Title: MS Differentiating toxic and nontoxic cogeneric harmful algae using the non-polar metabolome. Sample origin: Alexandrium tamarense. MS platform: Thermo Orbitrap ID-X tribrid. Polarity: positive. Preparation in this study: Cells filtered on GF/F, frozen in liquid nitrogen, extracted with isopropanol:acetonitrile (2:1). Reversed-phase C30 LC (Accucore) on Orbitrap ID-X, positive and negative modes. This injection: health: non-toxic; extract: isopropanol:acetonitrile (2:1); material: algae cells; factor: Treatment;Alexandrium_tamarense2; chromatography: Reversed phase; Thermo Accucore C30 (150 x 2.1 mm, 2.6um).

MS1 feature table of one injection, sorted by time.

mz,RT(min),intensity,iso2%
960.692,4.95,2.2e6,-
436.342,4.95,1.5e6,-
588.520,4.95,6.4e5,-
1054.771,4.96,2.3e6,21
1012.724,4.96,1.5e6,24
1068.786,4.96,1.4e6,30
778.560,4.96,9.5e5,-
989.648,4.96,6.0e5,24
984.692,4.97,2.2e6,29
644.525,4.97,1.7e6,10
1151.940,4.97,1.5e6,28
547.472,4.97,1.2e6,-
780.575,4.97,1.1e6,-
416.373,4.97,6.7e5,-
610.541,4.97,6.1e5,-
649.480,4.97,5.9e5,-
479.494,4.99,2.4e6,6
804.575,4.99,1.4e6,-
670.541,4.99,7.1e5,-
811.546,4.99,6.7e5,-
747.661,5.00,1.9e6,13
566.598,5.00,1.4e6,8
786.646,5.00,1.2e6,12
789.564,5.00,7.0e5,14
617.550,5.00,6.4e5,-
770.651,5.01,4.9e6,13
687.496,5.01,4.1e6,11
661.480,5.01,3.6e6,9
710.572,5.02,2.3e6,12
580.614,5.02,7.2e5,-
1002.739,5.03,7.2e5,-
900.671,5.03,5.9e5,-
974.708,5.05,6.6e5,76
684.556,5.07,1.9e6,-
692.619,5.08,2.7e6,11
706.635,5.08,1.9e6,10
628.551,5.08,5.7e5,-
660.556,5.09,3.3e6,-
588.499,5.09,2.0e6,9
1251.971,5.09,2.0e6,41
615.498,5.09,1.6e6,-
650.572,5.09,1.4e6,11
560.467,5.09,1.3e6,7
622.541,5.09,1.3e6,10
630.546,5.09,1.1e6,-
597.488,5.09,6.1e5,-
832.609,5.10,8.6e5,-
313.274,5.10,8.5e5,-
1052.755,5.11,9.7e5,-
1024.724,5.11,9.6e5,27
774.601,5.11,6.3e5,14
928.724,5.11,6.1e5,18
902.687,5.11,5.8e5,23
1277.987,5.13,5.6e5,38
1142.823,5.13,5.5e5,-
1006.771,5.14,3.5e6,25
936.692,5.14,2.7e6,20
964.723,5.14,2.3e6,23
1020.786,5.14,2.3e6,26
663.496,5.14,2.2e6,9
941.647,5.14,7.8e5,18
800.617,5.14,6.6e5,14
620.682,5.14,5.8e5,-
735.661,5.15,2.6e6,14
684.203,5.15,2.5e6,28
606.546,5.15,1.8e6,9
686.572,5.15,9.1e5,-
583.470,5.16,7.3e5,15
703.602,5.17,1.7e6,9
662.558,5.17,5.8e5,-
717.618,5.18,1.3e6,-
960.692,5.18,7.4e5,-
789.543,5.18,5.5e5,-
784.588,5.19,3.0e6,20
616.497,5.19,2.6e6,7
693.578,5.19,1.1e6,10
1030.770,5.19,8.8e5,-
812.619,5.19,6.3e5,-
761.677,5.20,2.4e6,13
582.509,5.20,8.2e5,-
952.702,5.21,7.7e5,-
994.713,5.21,7.6e5,-
587.465,5.21,6.0e5,-
991.663,5.22,1.4e6,15
642.513,5.22,6.5e5,-
954.739,5.22,6.3e5,27
1056.786,5.22,4.7e6,27
1014.739,5.22,3.7e6,22
1070.802,5.22,3.4e6,28
741.576,5.22,1.4e6,18
629.523,5.22,8.8e5,-
625.643,5.22,7.5e5,-
652.599,5.22,7.0e5,-
655.539,5.23,1.9e6,12
638.656,5.23,1.8e6,-
624.640,5.23,1.7e6,-
607.541,5.23,1.5e6,-
678.614,5.23,1.5e6,9
720.662,5.23,7.3e5,-
566.514,5.23,6.2e5,-
882.624,5.24,9.1e5,26
794.590,5.24,8.8e5,24
884.661,5.24,8.7e5,26
582.593,5.24,8.0e5,-
1038.739,5.24,7.0e5,42
629.454,5.25,1.3e6,-
538.483,5.25,1.2e6,-
900.671,5.25,1.0e6,-
521.457,5.25,9.5e5,-
1068.669,5.25,8.1e5,33
681.468,5.25,7.7e5,-
562.483,5.26,4.6e6,8
537.535,5.26,4.5e6,7
1010.708,5.26,3.4e6,26
1199.016,5.26,2.1e6,31
1081.789,5.26,1.2e6,-
1080.786,5.26,1.1e6,-
257.190,5.26,1.0e6,-
1094.802,5.26,8.0e5,23
832.609,5.26,7.4e5,26
239.179,5.26,6.3e5,-
527.482,5.26,6.0e5,-
567.438,5.26,6.0e5,-
636.556,5.27,4.0e6,10
313.274,5.27,1.8e6,-
335.258,5.27,1.5e6,-
966.682,5.27,1.1e6,-
898.656,5.27,8.8e5,-
624.556,5.28,1.9e6,12
578.514,5.28,1.8e6,14
874.677,5.28,1.4e6,17
799.605,5.29,1.7e6,-
1500.029,5.29,1.5e6,70
652.532,5.29,5.6e5,-
792.575,5.30,4.2e6,-
1482.018,5.30,7.3e5,71
912.539,5.31,4.6e6,7
659.572,5.31,3.0e6,11
999.643,5.31,9.6e5,-
894.528,5.31,9.6e5,-
1545.087,5.31,8.4e5,74
704.630,5.31,6.7e5,-
887.568,5.31,6.2e5,-
926.687,5.31,6.2e5,-
681.554,5.31,6.2e5,-
1010.658,5.32,4.4e6,24
931.519,5.32,4.0e6,18
1522.011,5.32,2.1e6,72
950.687,5.32,1.8e6,-
1229.987,5.32,1.7e6,33
1818.067,5.32,1.7e6,-
954.595,5.32,1.3e6,33
982.627,5.32,7.2e5,29
639.496,5.33,2.5e6,10
1088.834,5.33,2.3e6,24
662.572,5.33,9.3e5,-
617.514,5.33,9.0e5,-
599.503,5.33,8.7e5,-
732.578,5.33,6.9e5,-
1727.121,5.34,7.0e5,76
1548.027,5.34,6.8e5,67
746.677,5.34,6.1e5,-
978.718,5.34,5.8e5,-
1253.987,5.35,8.0e5,52
1572.027,5.35,6.9e5,63
952.724,5.35,6.8e5,-
590.514,5.36,2.8e6,-
632.561,5.36,1.7e6,-
788.619,5.36,8.4e5,-
1280.003,5.36,8.0e5,37
765.543,5.36,7.8e5,-
882.625,5.36,6.9e5,25
719.593,5.37,2.1e6,-
613.624,5.37,1.3e6,-
564.535,5.37,9.6e5,-
646.577,5.37,6.9e5,-
627.640,5.37,6.4e5,-
949.675,5.38,1.3e6,-
289.216,5.39,5.2e6,-
257.190,5.39,7.9e5,-
762.680,5.39,7.5e5,-
731.484,5.39,5.9e5,-
924.692,5.40,2.4e6,17
385.274,5.40,2.0e6,-
735.661,5.40,1.9e6,9
800.604,5.40,1.2e6,-
680.473,5.40,6.3e5,-
1032.786,5.40,6.2e5,-
239.179,5.40,5.8e5,-
962.708,5.41,2.5e6,21
679.470,5.41,1.9e6,12
311.237,5.41,1.5e6,-
173.448,5.41,9.4e5,-
918.682,5.41,7.4e5,-
1589.024,5.41,7.0e5,-
899.659,5.41,6.7e5,-
1027.656,5.41,5.8e5,-
907.522,5.42,2.5e6,-
924.525,5.42,2.4e6,-
928.533,5.42,2.0e6,-
860.661,5.42,1.8e6,18
1566.039,5.42,1.5e6,88
1012.637,5.42,9.8e5,-
702.548,5.43,9.6e5,-
848.640,5.43,6.2e5,-
672.556,5.43,6.0e5,-
632.525,5.44,2.9e6,-
800.604,5.44,2.0e6,13
756.577,5.44,7.2e5,-
1026.653,5.44,6.2e5,-
1330.018,5.45,5.2e6,44
782.593,5.45,2.8e6,17
779.564,5.45,1.3e6,-
968.697,5.45,1.1e6,-
992.697,5.45,7.7e5,-
649.519,5.46,3.2e6,14
1325.063,5.46,3.0e6,33
923.553,5.46,1.8e6,-
693.614,5.46,1.3e6,-
936.692,5.46,1.2e6,-
764.640,5.46,1.0e6,-
173.449,5.46,1.0e6,-
866.651,5.46,6.6e5,-
852.671,5.46,6.4e5,-
1592.055,5.46,6.3e5,85
924.671,5.46,6.2e5,-
339.289,5.47,4.4e6,-
948.671,5.47,2.1e6,-
900.671,5.47,9.3e5,-
728.563,5.47,6.8e5,-
719.630,5.47,5.9e5,-
711.567,5.48,1.9e6,-
1351.078,5.48,1.7e6,40
705.486,5.48,1.3e6,-
976.702,5.48,7.5e5,-
928.724,5.48,6.3e5,-
944.698,5.48,6.0e5,-
850.656,5.48,5.7e5,-
1356.034,5.49,4.1e6,53
956.755,5.49,2.5e6,-
970.771,5.49,1.4e6,-
914.708,5.49,1.2e6,-
902.687,5.49,7.2e5,-
610.483,5.52,5.0e6,10
1082.802,5.52,3.8e6,30
838.635,5.52,3.7e6,20
815.559,5.52,3.0e6,22
593.457,5.52,3.0e6,9
1096.817,5.52,2.2e6,34
915.712,5.52,9.1e5,-
814.632,5.52,8.3e5,-
910.677,5.53,1.8e6,14
1040.755,5.53,1.8e6,25
994.771,5.53,1.1e6,17
638.514,5.53,7.8e5,-
1017.679,5.53,6.7e5,-
492.405,5.53,6.3e5,-
792.575,5.54,2.2e6,13
1058.802,5.54,5.8e5,-
478.389,5.55,1.5e6,-
980.755,5.55,1.3e6,17
436.342,5.56,1.4e6,-
840.573,5.57,8.0e5,-
733.609,5.58,1.8e6,16
413.266,5.58,7.5e5,-
923.553,5.60,8.5e5,-
523.472,5.61,1.5e6,7
1098.985,5.61,1.2e6,29
558.509,5.62,3.9e6,6
952.703,5.62,9.2e5,-
808.608,5.62,7.0e5,-
631.452,5.62,6.0e5,-
1129.956,5.64,4.6e6,33
898.657,5.64,5.8e5,-
900.694,5.65,8.5e5,-
1816.388,5.65,7.3e5,72
998.667,5.65,5.7e5,-
1125.000,5.66,7.8e5,36
953.706,5.66,6.2e5,-
824.661,5.67,7.8e5,-
1497.171,5.67,7.4e5,54
954.558,5.67,5.7e5,-
549.488,5.68,3.6e6,16
1151.016,5.68,2.3e6,30
1048.000,5.68,1.2e6,34
339.289,5.68,7.3e5,-
285.242,5.68,7.3e5,-
605.454,5.68,7.0e5,-
315.232,5.68,6.0e5,-
638.572,5.68,5.6e5,-
173.448,5.68,6.6e5,-
994.713,5.69,1.4e6,22
1069.982,5.69,7.3e5,-
926.708,5.69,7.2e5,88
682.562,5.69,6.9e5,-
1042.792,5.69,6.4e5,-
715.527,5.70,3.4e6,12
832.607,5.70,1.9e6,-
938.708,5.70,1.4e6,12
920.697,5.70,1.4e6,-
962.011,5.70,1.3e6,17
693.614,5.70,9.2e5,-
1326.866,5.70,8.6e5,-
673.588,5.70,8.3e5,-
949.674,5.70,6.8e5,-
749.677,5.70,6.3e5,-
872.790,5.70,5.8e5,-
902.688,5.70,5.7e5,-
1282.018,5.70,5.5e5,-
1205.987,5.71,1.2e6,45
1232.003,5.71,1.1e6,37
507.525,5.72,2.9e6,-
526.567,5.72,1.2e6,-
594.630,5.72,1.1e6,-
738.603,5.72,1.0e6,-
871.787,5.72,6.2e5,-
665.512,5.73,5.1e6,10
1016.755,5.73,3.4e6,19
639.496,5.73,2.9e6,11
688.588,5.73,1.7e6,-
643.530,5.73,1.1e6,-
1008.786,5.73,9.6e5,20
951.690,5.73,7.8e5,-
928.723,5.73,6.4e5,-
758.593,5.73,6.2e5,29
608.645,5.73,6.2e5,-
848.640,5.73,5.9e5,-
1072.817,5.74,4.2e6,31
733.609,5.74,4.0e6,11
849.517,5.74,3.8e6,14
755.591,5.74,2.4e6,12
993.679,5.74,1.2e6,20
778.667,5.74,1.1e6,13
936.621,5.74,8.5e5,-
962.708,5.74,6.8e5,-
1022.802,5.74,6.4e5,-
916.745,5.74,5.7e5,-
766.577,5.76,3.0e6,23
982.771,5.76,1.5e6,24
907.522,5.76,1.5e6,22
912.692,5.76,1.4e6,14
996.786,5.76,1.0e6,19
942.549,5.76,9.3e5,-
978.718,5.76,7.8e5,-
820.714,5.76,7.0e5,-
971.717,5.76,5.9e5,-
794.609,5.76,5.8e5,-
1026.653,5.77,1.7e6,22
707.593,5.77,1.3e6,-
1040.669,5.77,1.2e6,29
938.540,5.77,9.7e5,-
686.572,5.79,3.4e6,11
940.724,5.79,8.5e5,22
691.527,5.79,7.2e5,-
1043.695,5.79,2.1e6,29
762.603,5.79,6.6e5,-
1066.770,5.80,5.1e6,31
588.535,5.80,1.1e6,-
630.582,5.80,9.5e5,-
560.504,5.80,8.8e5,-
956.755,5.81,6.0e5,-
566.551,5.82,8.5e5,-
812.619,5.83,8.0e5,-
649.517,5.84,2.5e6,12
806.591,5.84,7.6e5,25
672.593,5.85,2.6e6,12
904.703,5.85,6.2e5,-
1084.818,5.85,6.0e5,-
1242.023,5.85,5.5e5,43
758.222,5.86,3.2e6,37
568.530,5.86,2.2e6,6
616.551,5.86,9.0e5,-
545.454,5.86,8.8e5,-
826.598,5.86,5.5e5,-
523.472,5.87,2.3e6,7
313.274,5.87,6.7e5,-
1208.003,5.88,3.8e6,40
575.503,5.88,2.2e6,9
638.572,5.88,1.4e6,10
540.499,5.88,1.2e6,-
798.682,5.88,6.8e5,13
614.514,5.88,6.7e5,-
970.713,5.89,8.8e5,20
507.525,5.89,7.7e5,-
683.483,5.89,7.1e5,-
954.718,5.91,6.7e5,-
287.237,5.92,6.5e5,-
636.556,5.93,4.0e6,9
436.342,5.93,1.5e6,-
641.512,5.93,1.1e6,-
588.535,5.93,8.8e5,11
630.582,5.93,8.3e5,11
416.373,5.93,5.7e5,-
762.603,5.97,2.2e6,14
976.702,5.98,5.9e5,-
888.692,5.99,3.8e6,17
893.648,5.99,1.6e6,18
972.786,6.00,4.2e6,20
916.724,6.00,3.6e6,16
660.556,6.02,2.1e6,12
